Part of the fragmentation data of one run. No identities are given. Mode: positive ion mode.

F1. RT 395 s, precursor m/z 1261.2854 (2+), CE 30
    401.9951=491
    524.3147=469
    528.9505=449
    529.1038=560
    643.4725=516
    665.4546=9999
    666.4595=4780
    667.4622=1157
    789.4438=3371
    790.4561=2447
    791.4590=762
    848.5236=4699
    849.5170=2607
    850.5235=781
    1826.5181=475
    2369.4937=547

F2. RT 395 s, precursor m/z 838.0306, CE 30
    104.1069=106
    124.9996=294
    146.9817=313
    184.0731=9999
    185.0762=189
    524.3138=328
    525.3171=101
    665.4547=550
    666.4525=207
    789.4466=125

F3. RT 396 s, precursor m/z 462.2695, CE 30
    86.6417=9032
    88.0374=8119
    124.2929=9999
    132.9226=8324
    223.0952=8173

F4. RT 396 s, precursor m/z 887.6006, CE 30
    151.8611=882
    184.0733=9999
    185.0771=1803
    238.7729=952
    321.8969=1033

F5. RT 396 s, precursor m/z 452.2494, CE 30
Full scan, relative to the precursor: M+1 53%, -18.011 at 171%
    64.4058=8539
    66.2019=9945
    79.9901=9999

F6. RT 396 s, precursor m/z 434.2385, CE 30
    63.8646=9999
    93.8760=7094
    365.1442=8100
    412.1941=9184

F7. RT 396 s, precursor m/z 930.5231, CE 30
    146.9818=3684
    184.0743=2619
    210.1370=1050
    235.7756=1345
    251.9629=1131
    665.4589=9999
    789.4512=2939
    848.5211=2905

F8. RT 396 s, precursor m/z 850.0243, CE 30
    91.0540=235
    93.0696=228
    95.0854=157
    105.0696=165
    117.0700=142
    119.0855=183
    121.1011=141
    131.0856=223
    145.1016=159
    146.9816=5742
    147.9852=359
    184.0732=919
    360.2611=159
    487.2229=262
    488.2266=395
    525.3199=149
    644.4738=504
    665.4545=1395
    666.4575=9999
    666.6064=154
    667.4608=2619
    789.4481=173
    790.4498=1871
    790.6343=112
    791.4507=514

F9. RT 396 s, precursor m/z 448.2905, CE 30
    51.3710=8300
    74.3902=8691
    74.9627=7563
    76.1930=7641
    96.4328=8217
    124.3471=7939
    138.3933=7216
    164.7880=8500
    199.5238=9999
    298.7516=8476

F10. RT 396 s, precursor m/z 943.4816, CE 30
    124.9018=219
    125.0000=274
    184.0732=9999
    199.2570=253
    300.0154=903
    301.0136=660
    524.3140=1522
    525.3135=409
    570.7177=223
    826.5370=383
    892.5492=240

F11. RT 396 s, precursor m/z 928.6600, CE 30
    170.6427=2622
    184.0735=9999

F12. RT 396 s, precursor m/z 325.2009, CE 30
    123.0806=9999
    130.9739=7792
    163.8689=8930
    259.2312=7299

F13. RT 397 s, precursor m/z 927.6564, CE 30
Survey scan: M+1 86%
    184.0738=9999
    253.9431=2496
    256.1477=2290
    443.0964=2405

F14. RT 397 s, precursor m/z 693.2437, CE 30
    75.1148=9989
    80.0721=9862
    92.2749=9999
    93.1218=8422
    104.5726=8202

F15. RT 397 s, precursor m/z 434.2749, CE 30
    59.0661=8920
    64.0094=9384
    66.9250=7455
    138.1019=9999
    143.9069=8544
    240.2410=7514

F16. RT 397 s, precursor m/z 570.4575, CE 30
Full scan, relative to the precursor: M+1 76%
    67.6311=3305
    88.1124=3076
    89.0599=9999
    133.0858=9472
    171.6390=3056

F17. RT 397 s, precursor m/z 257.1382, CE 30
    50.8888=9952
    52.3438=8433
    53.5116=9023
    90.2589=9857
    97.4134=8268
    172.7683=9999
    185.5992=8426

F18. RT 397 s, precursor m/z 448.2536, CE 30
    88.1117=9999
    93.6951=8144
    174.8663=8568
    254.6907=9569
    378.6682=8783

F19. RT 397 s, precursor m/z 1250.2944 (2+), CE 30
    184.0733=9999
    185.0761=1725
    314.9769=680
    476.2605=699
    524.3079=3879
    525.3153=1870
    665.4562=2234
    666.4571=1579
    667.4624=1423
    668.4637=732
    789.4457=725
    827.5507=1273
    828.5378=638
    848.5175=1105
    849.5242=1251
    900.7285=634

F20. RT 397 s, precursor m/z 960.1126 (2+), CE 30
    166.1587=1778
    184.0737=2602
    184.1699=3166
    202.1085=1119
    218.9550=843
    349.5411=854
    942.1287=9999
    942.6208=6244
    943.1326=1582
    1718.0367=1472
    1719.0841=1473

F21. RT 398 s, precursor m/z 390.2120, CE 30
    53.1513=1820
    55.7680=1711
    89.8946=1710
    127.5236=2134
    149.0234=9999
    167.0345=1877

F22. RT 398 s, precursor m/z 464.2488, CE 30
    71.1859=8837
    77.1855=9467
    102.3283=8915
    169.9828=9999
    187.6192=8905
    212.1067=8896
    294.3735=8485
    448.5920=9267

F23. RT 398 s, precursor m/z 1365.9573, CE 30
    184.0733=9999
    185.0759=110
    826.5383=658

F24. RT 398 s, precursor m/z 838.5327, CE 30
    104.1069=105
    124.9994=274
    146.9815=289
    184.0731=9999
    185.0762=172
    524.3121=358
    525.3156=142
    665.4537=365
    666.4514=240
    667.4638=104
    790.4460=101

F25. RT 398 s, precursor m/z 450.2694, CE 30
    55.1759=9106
    58.6115=8505
    64.5559=9618
    64.8840=9999
    165.3150=9442

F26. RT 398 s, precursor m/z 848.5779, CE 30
    91.0540=196
    93.0696=155
    95.0850=125
    105.0695=161
    117.0695=149
    119.0847=166
    131.0853=185
    133.1011=114
    145.1012=115
    146.9816=4458
    184.0734=414
    359.2578=255
    487.2222=466
    524.3099=170
    643.4713=404
    665.4536=9999
    666.4572=1180
    789.4461=1726
    790.4496=180

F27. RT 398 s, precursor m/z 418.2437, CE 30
    50.2995=7758
    50.6396=9999
    100.7626=7460
    103.5170=7758
    206.0548=7167

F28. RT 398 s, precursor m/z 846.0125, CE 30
    91.0540=773
    125.0003=817
    144.9471=508
    181.0265=898
    184.0731=9999
    267.0148=568
    341.1802=2225
    468.3935=521
    524.3149=6508
    525.3189=1754
    543.2863=529
    620.9085=466
    662.4867=521

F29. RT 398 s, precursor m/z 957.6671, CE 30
    175.3532=617
    178.4462=612
    184.0730=9999
    213.4405=655
    349.7662=705

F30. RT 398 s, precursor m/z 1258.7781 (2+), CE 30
    184.0720=1396
    195.1109=727
    202.7662=853
    254.0733=698
    275.8822=887
    341.1768=832
    376.1356=697
    524.3157=9999
    525.3163=2055
    694.4039=887
    694.8996=937
    845.5155=1496
    846.0120=1814
    864.4814=1947
    865.4939=1220
    988.4597=776
    1166.7131=1488
    1167.7166=933
    1258.7764=1306

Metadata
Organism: Caenorhabditis elegans
Acquired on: Thermo Orbitrap ID-X Tribrid
This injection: genotype: osm-8(dr170) ptr-23(dr180) double mutant; material: whole worms (day 1 adults); medium: NGM plates with OP50, 51 mM NaCl; time: day 1 adult; method: positive mode lipidomics, C18; chromatography: Reversed phase; Thermo Accucore Vanquish C18+ UHPLC (100 x 2.1mm, 1.5um)
Title: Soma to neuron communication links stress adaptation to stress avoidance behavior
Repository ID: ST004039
